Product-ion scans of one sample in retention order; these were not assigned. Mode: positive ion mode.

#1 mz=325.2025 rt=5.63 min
# M/Z abundance
1 93.0366 35
2 105.0390 26
3 107.0551 25
4 119.0577 26
5 121.0723 24
6 133.0748 25
7 140.9958 17
8 159.0100 19
9 161.0488 31
10 170.0545 17
11 171.0692 29
12 180.0766 100
13 181.0786 30
14 189.0832 57
15 191.0797 19
16 205.0354 19
17 322.6981 16
18 325.2032 79

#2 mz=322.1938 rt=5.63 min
# M/Z abundance
1 93.0369 4
2 105.0385 4
3 107.0554 4
4 109.0712 4
5 119.0567 5
6 121.0723 9
7 133.0750 5
8 145.0745 4
9 161.0493 8
10 161.1079 4
11 170.0550 5
12 171.0699 28
13 180.0769 100
14 189.0825 63
15 198.0879 9
16 275.1170 4
17 291.1129 6
18 322.1940 43

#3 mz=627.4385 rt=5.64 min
# M/Z abundance
1 180.0768 3
2 189.0824 2
3 322.1940 13
4 322.6960 7
5 323.1944 4
6 325.2025 100
7 326.2064 23
8 327.2136 4
9 359.1797 3
10 624.0341 4

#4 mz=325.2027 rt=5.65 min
# M/Z abundance
1 105.0415 7
2 116.0340 6
3 119.0555 10
4 131.0571 5
5 132.0251 5
6 133.0735 6
7 140.9970 6
8 147.0067 6
9 147.0903 8
10 152.0442 6
11 159.0923 5
12 161.0469 6
13 180.0764 23
14 189.0833 14
15 191.0796 10
16 219.0526 6
17 323.1970 6
18 325.2028 100

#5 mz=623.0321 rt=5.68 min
# M/Z abundance
1 125.9643 4
2 269.9219 4
3 289.9308 4
4 325.2035 11
5 331.9438 11
6 333.9398 4
7 351.9489 7
8 393.9630 20
9 413.9702 12
10 415.9655 13
11 455.9832 17
12 457.9794 6
13 475.9885 18
14 477.9852 31
15 540.0043 80
16 541.0059 9
17 558.0147 28
18 623.0319 100

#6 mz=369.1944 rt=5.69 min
# M/Z abundance
1 100.9395 5
2 117.0427 7
3 122.0749 6
4 133.0720 5
5 138.9590 6
6 179.0149 5
7 180.0780 4
8 209.0755 5
9 218.9358 4
10 231.1014 4
11 287.1827 5
12 311.9389 4
13 342.1199 5
14 343.1811 7
15 369.1942 100

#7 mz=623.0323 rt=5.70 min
# M/Z abundance
1 269.9226 4
2 289.9302 7
3 290.9139 4
4 291.9273 4
5 331.9434 10
6 351.9503 7
7 353.9472 4
8 393.9631 18
9 413.9701 14
10 415.9646 10
11 455.9828 15
12 457.9769 6
13 475.9897 17
14 477.9845 34
15 540.0040 84
16 541.0056 10
17 558.0145 29
18 623.0322 100

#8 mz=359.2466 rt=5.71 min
# M/Z abundance
1 117.0435 5
2 131.0575 9
3 135.0919 5
4 161.0776 7
5 183.0951 11
6 185.1045 5
7 209.1135 5
8 214.8998 7
9 217.0714 5
10 231.1160 6
11 238.1603 5
12 299.1498 7
13 313.1668 5
14 318.2296 5
15 357.1953 12
16 359.2457 100

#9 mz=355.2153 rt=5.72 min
# M/Z abundance
1 149.0697 4
2 180.9069 4
3 197.1088 4
4 273.1480 4
5 316.1076 5
6 355.2153 100

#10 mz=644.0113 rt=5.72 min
# M/Z abundance
1 188.8966 12
2 325.1554 7
3 325.2025 100
4 326.2059 25
5 326.9505 7
6 327.2151 30
7 328.2200 12
8 339.1808 53
9 340.1852 23
10 341.1980 51
11 342.2039 9
12 343.2146 18
13 344.2256 7
14 355.2088 7
15 357.1904 9
16 520.5016 6
17 601.2788 10
18 644.0116 37

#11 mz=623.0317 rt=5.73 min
# M/Z abundance
1 269.9238 5
2 287.9346 4
3 289.9297 6
4 331.9430 10
5 351.9500 8
6 353.9452 6
7 373.9549 4
8 393.9633 20
9 413.9701 12
10 415.9658 13
11 455.9828 17
12 457.9789 5
13 475.9891 19
14 477.9839 31
15 540.0038 91
16 541.0062 10
17 558.0155 28
18 623.0315 100

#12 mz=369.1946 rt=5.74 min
# M/Z abundance
1 100.9403 10
2 118.9511 6
3 151.0928 5
4 159.0535 6
5 167.9767 5
6 187.1269 6
7 219.0795 6
8 229.9078 5
9 247.9202 11
10 286.9111 5
11 325.1944 5
12 355.9406 10
13 369.1949 100

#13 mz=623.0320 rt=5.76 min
# M/Z abundance
1 289.9304 6
2 331.9431 9
3 351.9505 7
4 353.9449 4
5 393.9631 19
6 413.9709 12
7 415.9657 10
8 455.9825 17
9 457.9785 6
10 475.9895 18
11 477.9852 32
12 540.0035 90
13 541.0049 11
14 558.0153 28
15 623.0316 100

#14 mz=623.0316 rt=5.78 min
# M/Z abundance
1 289.9300 6
2 290.9167 4
3 329.9462 4
4 331.9436 9
5 333.9383 4
6 351.9500 6
7 373.9564 4
8 393.9631 18
9 413.9702 11
10 415.9663 11
11 455.9811 15
12 457.9785 6
13 475.9889 20
14 477.9849 31
15 540.0038 82
16 541.0085 9
17 558.0146 26
18 623.0319 100

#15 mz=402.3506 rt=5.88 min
# M/Z abundance
1 71.0515 4
2 107.0561 4
3 115.9306 7
4 133.9445 6
5 180.9956 4
6 195.0490 3
7 283.2488 100
8 283.2908 4
9 284.2494 12
10 288.9521 4
11 297.0669 3
12 355.0932 3
13 402.3512 14

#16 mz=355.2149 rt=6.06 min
# M/Z abundance
1 79.0171 2
2 91.0202 2
3 109.0373 1
4 121.0675 2
5 147.0114 2
6 152.0373 3
7 165.0477 2
8 166.0514 4
9 166.9998 1
10 173.0753 2
11 181.0419 1
12 189.0098 2
13 198.8955 1
14 220.9148 1
15 230.1226 2
16 247.0352 2
17 251.9437 2
18 355.2143 100

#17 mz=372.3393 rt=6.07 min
# M/Z abundance
1 95.0552 2
2 119.0573 2
3 135.0918 3
4 188.8976 3
5 229.9042 5
6 247.8859 3
7 260.9177 2
8 283.2487 100
9 284.2528 15
10 285.2581 5
11 289.9211 2
12 297.9765 5
13 370.1996 4
14 372.3367 5

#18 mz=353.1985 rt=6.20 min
# M/Z abundance
1 90.9434 6
2 130.9792 8
3 145.0760 6
4 162.8947 8
5 230.1188 8
6 271.9161 6
7 331.1827 6
8 351.2003 6
9 353.1985 100

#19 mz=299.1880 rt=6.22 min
# M/Z abundance
1 105.0386 44
2 107.0556 41
3 109.0353 27
4 119.0573 27
5 131.0581 23
6 145.0747 29
7 149.0708 31
8 157.0767 24
9 159.0925 26
10 161.0719 35
11 169.0776 19
12 171.0949 20
13 175.0891 29
14 185.1118 19
15 195.0957 18
16 197.1125 19
17 201.1086 18
18 215.1249 100

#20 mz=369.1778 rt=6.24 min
# M/Z abundance
1 58.9232 59
2 120.9514 42
3 176.9455 48
4 179.0464 58
5 183.0950 50
6 188.8958 63
7 195.0806 100
8 204.0877 52
9 214.8959 52
10 224.9238 53
11 247.9132 44
12 283.2491 50
13 355.9394 48

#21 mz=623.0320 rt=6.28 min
# M/Z abundance
1 289.9300 5
2 331.9430 7
3 351.9486 5
4 393.9629 17
5 413.9699 10
6 415.9655 10
7 455.9840 13
8 457.9784 5
9 475.9892 15
10 477.9859 28
11 540.0043 77
12 541.0067 8
13 558.0155 22
14 623.0319 100

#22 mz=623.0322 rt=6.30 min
# M/Z abundance
1 289.9296 4
2 331.9422 7
3 351.9530 6
4 353.9463 4
5 393.9631 15
6 413.9702 10
7 415.9662 11
8 455.9820 15
9 457.9778 4
10 475.9887 16
11 477.9853 30
12 540.0030 79
13 541.0068 9
14 558.0148 26
15 559.0162 4
16 623.0319 100

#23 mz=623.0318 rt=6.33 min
# M/Z abundance
1 289.9314 6
2 291.9263 4
3 329.9474 4
4 331.9438 10
5 351.9509 7
6 373.9562 4
7 393.9638 18
8 413.9701 11
9 415.9663 12
10 455.9821 16
11 457.9782 6
12 475.9891 19
13 477.9850 31
14 478.9836 4
15 540.0035 82
16 541.0072 10
17 558.0153 27
18 623.0315 100

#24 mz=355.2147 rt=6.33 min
# M/Z abundance
1 230.1249 3
2 250.9247 2
3 353.1963 3
4 355.2134 100

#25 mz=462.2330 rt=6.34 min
# M/Z abundance
1 194.9158 5
2 200.9299 4
3 258.9763 4
4 294.3029 6
5 323.1546 4
6 426.2510 17
7 427.2681 7
8 462.2334 100

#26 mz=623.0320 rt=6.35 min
# M/Z abundance
1 269.9225 4
2 289.9302 5
3 291.9250 4
4 329.9482 4
5 331.9432 10
6 351.9507 7
7 353.9448 4
8 393.9628 19
9 413.9694 11
10 415.9663 13
11 455.9818 16
12 457.9771 5
13 475.9903 18
14 477.9848 33
15 540.0037 83
16 541.0058 8
17 558.0140 25
18 623.0316 100

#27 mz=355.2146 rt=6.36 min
# M/Z abundance
1 90.9425 5
2 97.0699 6
3 128.9651 5
4 159.0576 5
5 232.9060 5
6 232.9481 6
7 353.1988 5
8 355.2149 100

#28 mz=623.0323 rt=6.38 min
# M/Z abundance
1 287.9341 4
2 289.9308 6
3 290.9141 4
4 329.9473 4
5 331.9427 10
6 351.9493 7
7 353.9456 5
8 393.9622 18
9 413.9697 12
10 415.9648 11
11 455.9815 15
12 457.9800 5
13 475.9893 18
14 477.9857 33
15 540.0042 82
16 541.0066 10
17 558.0147 26
18 623.0317 100

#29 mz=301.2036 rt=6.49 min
# M/Z abundance
1 93.0375 43
2 95.0535 47
3 105.0392 60
4 107.0560 82
5 119.0565 80
6 121.0730 72
7 131.0597 55
8 133.0738 54
9 143.0595 39
10 145.0746 100
11 147.0912 41
12 149.0705 59
13 157.0777 52
14 159.0929 57
15 161.0724 57
16 163.0875 55
17 173.0738 94
18 175.0890 56

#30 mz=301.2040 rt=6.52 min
# M/Z abundance
1 105.0400 36
2 107.0555 58
3 119.0571 54
4 121.0724 38
5 131.0574 49
6 133.0748 49
7 135.0521 35
8 145.0753 60
9 149.0709 86
10 157.0776 53
11 159.0926 49
12 161.0722 100
13 163.0876 55
14 173.0740 48
15 173.1100 50
16 175.0902 44
17 183.0947 36
18 223.1289 35

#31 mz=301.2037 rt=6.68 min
# M/Z abundance
1 81.0354 39
2 93.0378 52
3 105.0396 65
4 107.0548 100
5 109.0349 55
6 109.0714 45
7 119.0564 73
8 121.0728 85
9 131.0585 54
10 133.0747 47
11 135.0901 42
12 145.0753 59
13 149.0706 99
14 159.0936 43
15 161.0728 58
16 163.0876 96
17 175.0893 82
18 301.2046 40

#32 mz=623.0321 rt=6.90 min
# M/Z abundance
1 289.9304 7
2 331.9437 11
3 351.9513 7
4 353.9466 4
5 393.9627 17
6 413.9699 11
7 415.9656 10
8 455.9832 15
9 457.9799 6
10 475.9902 19
11 477.9854 29
12 478.9843 4
13 540.0044 79
14 541.0076 10
15 558.0151 25
16 623.0320 100

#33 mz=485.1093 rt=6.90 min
# M/Z abundance
1 158.9408 3
2 162.8940 2
3 298.8909 2
4 419.1677 3
5 485.1090 100

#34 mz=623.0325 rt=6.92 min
# M/Z abundance
1 269.9232 4
2 287.9334 4
3 289.9290 6
4 331.9436 9
5 351.9508 7
6 393.9628 17
7 395.9616 4
8 413.9701 13
9 415.9662 11
10 455.9833 15
11 457.9770 5
12 475.9898 18
13 477.9853 31
14 540.0040 82
15 541.0053 9
16 558.0145 26
17 623.0317 100

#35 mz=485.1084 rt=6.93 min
# M/Z abundance
1 168.0324 1
2 275.0059 1
3 485.1084 100

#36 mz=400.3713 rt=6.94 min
# M/Z abundance
1 115.9348 3
2 116.9446 2
3 133.9415 2
4 194.9179 2
5 255.0808 3
6 311.2828 100
7 312.2857 25
8 313.2912 3
9 341.1965 2
10 400.3704 11

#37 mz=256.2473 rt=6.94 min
# M/Z abundance
1 72.0458 5
2 74.0237 8
3 88.0434 5
4 97.0665 5
5 130.0955 11
6 140.8877 5
7 158.1264 6
8 256.2491 100

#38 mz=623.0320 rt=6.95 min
# M/Z abundance
1 287.9345 5
2 289.9296 6
3 290.9155 4
4 331.9437 11
5 333.9401 4
6 351.9493 7
7 373.9556 4
8 393.9630 19
9 413.9696 14
10 415.9652 12
11 455.9828 16
12 457.9773 6
13 475.9890 20
14 477.9847 34
15 540.0038 91
16 541.0074 10
17 558.0155 31
18 623.0312 100

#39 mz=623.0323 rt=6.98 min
# M/Z abundance
1 269.9227 4
2 289.9313 5
3 290.9148 4
4 331.9433 10
5 351.9503 8
6 353.9454 4
7 393.9630 19
8 413.9702 11
9 415.9659 10
10 455.9822 15
11 457.9774 5
12 475.9895 18
13 477.9837 35
14 478.9836 4
15 540.0042 83
16 541.0089 8
17 558.0143 26
18 623.0320 100

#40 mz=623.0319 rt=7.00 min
# M/Z abundance
1 289.9302 4
2 331.9436 9
3 333.9398 4
4 351.9519 6
5 393.9633 18
6 413.9703 11
7 415.9662 12
8 455.9826 16
9 457.9782 5
10 475.9892 18
11 477.9848 29
12 540.0043 82
13 541.0068 9
14 558.0147 26
15 623.0314 100

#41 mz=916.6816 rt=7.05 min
# M/Z abundance
1 104.0762 34
2 105.0841 5
3 158.9415 5
4 184.0529 19
5 444.8334 5
6 494.1237 5
7 510.3868 43
8 511.3894 12
9 548.5434 8
10 572.3425 7
11 898.6831 9
12 899.6884 11
13 916.6804 100

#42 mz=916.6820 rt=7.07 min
# M/Z abundance
1 104.0765 34
2 184.0504 16
3 226.9338 5
4 236.9084 5
5 493.3788 5
6 510.3868 53
7 511.3983 7
8 548.5345 10
9 572.3557 6
10 587.5480 11
11 590.3539 5
12 861.9649 5
13 898.6690 6
14 914.6703 9
15 916.6857 100

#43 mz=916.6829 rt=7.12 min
# M/Z abundance
1 104.0761 31
2 184.0534 29
3 226.9328 8
4 350.0181 5
5 492.3811 4
6 510.3904 39
7 511.3911 17
8 528.5242 4
9 530.5193 5
10 548.5377 15
11 549.5446 5
12 587.5462 14
13 590.3423 5
14 898.6909 7
15 899.6696 7
16 916.6817 100

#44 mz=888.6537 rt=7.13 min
# M/Z abundance
1 104.0757 44
2 184.0534 13
3 226.9312 11
4 354.2650 6
5 368.0358 10
6 482.3606 34
7 492.3710 9
8 510.3941 25
9 511.3949 6
10 520.5026 11
11 587.5505 6
12 732.8911 5
13 870.6380 9
14 871.6323 6
15 888.6548 100

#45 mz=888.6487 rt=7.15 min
# M/Z abundance
1 104.0762 52
2 184.0515 11
3 373.1591 4
4 434.8605 5
5 482.3578 28
6 483.3569 9
7 502.4919 5
8 510.3870 22
9 511.3917 10
10 520.4994 7
11 544.3154 5
12 544.8368 5
13 587.5443 6
14 870.6303 10
15 871.6462 4
16 888.6528 100

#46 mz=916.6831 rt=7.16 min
# M/Z abundance
1 104.0765 36
2 184.0509 10
3 339.1852 7
4 368.0568 5
5 407.1667 4
6 510.3895 43
7 511.3934 14
8 538.8123 5
9 548.5293 10
10 549.5355 4
11 572.3369 7
12 587.5601 7
13 649.9061 4
14 898.6751 12
15 914.6479 6
16 916.6798 100

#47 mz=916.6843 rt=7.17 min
# M/Z abundance
1 90.9440 7
2 104.0755 33
3 124.9710 5
4 184.0506 13
5 185.0554 7
6 226.9319 7
7 492.3867 8
8 510.3882 45
9 511.3914 15
10 512.3945 5
11 572.3412 12
12 587.5571 5
13 898.6666 17
14 916.6829 100

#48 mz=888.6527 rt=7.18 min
# M/Z abundance
1 104.0770 48
2 105.0808 9
3 184.0522 15
4 226.9326 7
5 341.2003 9
6 476.8444 6
7 482.3546 24
8 483.3612 8
9 492.3797 8
10 502.4936 11
11 510.3840 26
12 511.3918 11
13 520.5056 25
14 587.5439 8
15 664.3098 7
16 870.6339 13
17 872.6432 6
18 888.6508 100

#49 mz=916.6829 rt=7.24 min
# M/Z abundance
1 104.0770 32
2 184.0511 8
3 262.9056 4
4 339.1865 8
5 368.0418 4
6 398.9042 4
7 460.8562 4
8 477.8253 3
9 510.3871 35
10 511.3896 12
11 546.5132 5
12 548.5444 5
13 550.5436 5
14 572.3621 5
15 644.0106 4
16 898.6931 8
17 914.6746 6
18 916.6795 100

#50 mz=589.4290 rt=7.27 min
# M/Z abundance
1 454.8199 5
2 456.1489 5
3 558.0159 15
4 587.5435 100
5 589.4304 50

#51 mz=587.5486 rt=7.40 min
# M/Z abundance
1 157.0610 4
2 256.8922 7
3 413.9676 4
4 558.0118 11
5 587.5482 100

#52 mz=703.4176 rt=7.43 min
# M/Z abundance
1 123.0134 3
2 205.0666 4
3 283.1524 8
4 315.1759 4
5 316.1596 5
6 338.1722 28
7 339.1829 16
8 340.1852 4
9 355.1783 14
10 356.1797 6
11 357.1932 7
12 387.2074 100
13 388.2116 30
14 389.2185 11
15 390.2223 5
16 420.2054 6
17 644.0142 7
18 703.4163 21

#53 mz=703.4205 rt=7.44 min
# M/Z abundance
1 273.1257 4
2 283.1496 4
3 315.1808 4
4 316.1867 4
5 338.1755 16
6 339.1821 34
7 340.1827 4
8 355.1786 9
9 356.1775 5
10 358.2022 4
11 373.2003 4
12 387.1667 6
13 387.2065 100
14 388.2095 12
15 389.2174 15
16 420.2061 11
17 701.4123 5
18 703.4156 24

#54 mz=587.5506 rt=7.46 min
# M/Z abundance
1 139.0445 4
2 194.9123 3
3 236.9103 3
4 288.0035 4
5 419.1704 3
6 450.8877 3
7 558.0203 10
8 587.5470 100

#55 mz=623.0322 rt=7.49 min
# M/Z abundance
1 269.9229 5
2 289.9290 7
3 331.9437 10
4 351.9493 8
5 353.9460 4
6 373.9560 4
7 393.9631 20
8 395.9596 4
9 413.9691 14
10 415.9663 12
11 455.9828 20
12 457.9789 5
13 475.9892 18
14 477.9854 34
15 540.0039 88
16 541.0051 10
17 558.0152 29
18 623.0311 100

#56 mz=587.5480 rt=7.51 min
# M/Z abundance
1 229.1255 9
2 306.0304 3
3 311.2825 3
4 357.8582 4
5 558.0176 4
6 586.0444 11
7 587.5487 100

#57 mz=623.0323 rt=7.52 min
# M/Z abundance
1 289.9294 6
2 311.9356 4
3 331.9431 9
4 351.9500 5
5 353.9450 4
6 373.9565 4
7 393.9633 19
8 413.9691 10
9 415.9659 10
10 455.9836 18
11 457.9784 5
12 475.9893 21
13 477.9849 30
14 478.9853 4
15 540.0042 81
16 541.0039 8
17 558.0147 26
18 623.0318 100

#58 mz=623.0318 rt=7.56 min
# M/Z abundance
1 269.9227 6
2 289.9309 10
3 290.9139 6
4 329.9482 6
5 331.9434 17
6 351.9503 11
7 353.9469 6
8 393.9630 29
9 413.9702 19
10 415.9662 18
11 455.9830 23
12 457.9785 8
13 475.9902 29
14 477.9858 42
15 540.0043 100
16 541.0080 12
17 558.0154 36
18 623.0320 70

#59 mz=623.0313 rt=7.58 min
# M/Z abundance
1 287.9345 4
2 289.9296 7
3 290.9143 5
4 291.9254 5
5 331.9436 12
6 351.9508 6
7 373.9544 4
8 393.9638 20
9 413.9706 13
10 415.9658 11
11 455.9824 18
12 457.9789 6
13 475.9897 20
14 477.9850 35
15 540.0033 85
16 541.0059 11
17 558.0139 30
18 623.0312 100

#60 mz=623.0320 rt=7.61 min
# M/Z abundance
1 289.9302 5
2 290.9136 3
3 331.9431 9
4 351.9497 7
5 393.9618 18
6 395.9593 4
7 413.9713 11
8 415.9670 11
9 455.9832 15
10 457.9776 5
11 475.9892 19
12 477.9846 29
13 478.9838 4
14 540.0045 80
15 541.0068 12
16 558.0151 27
17 623.0319 100

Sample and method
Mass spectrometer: maXis
Run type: standard
Extract: dichloromethane-methanol (1:1)
Method: C18 reverse phase, ESI positive, maXis
Study: Sarcophyton coral samples from Palau
Accession: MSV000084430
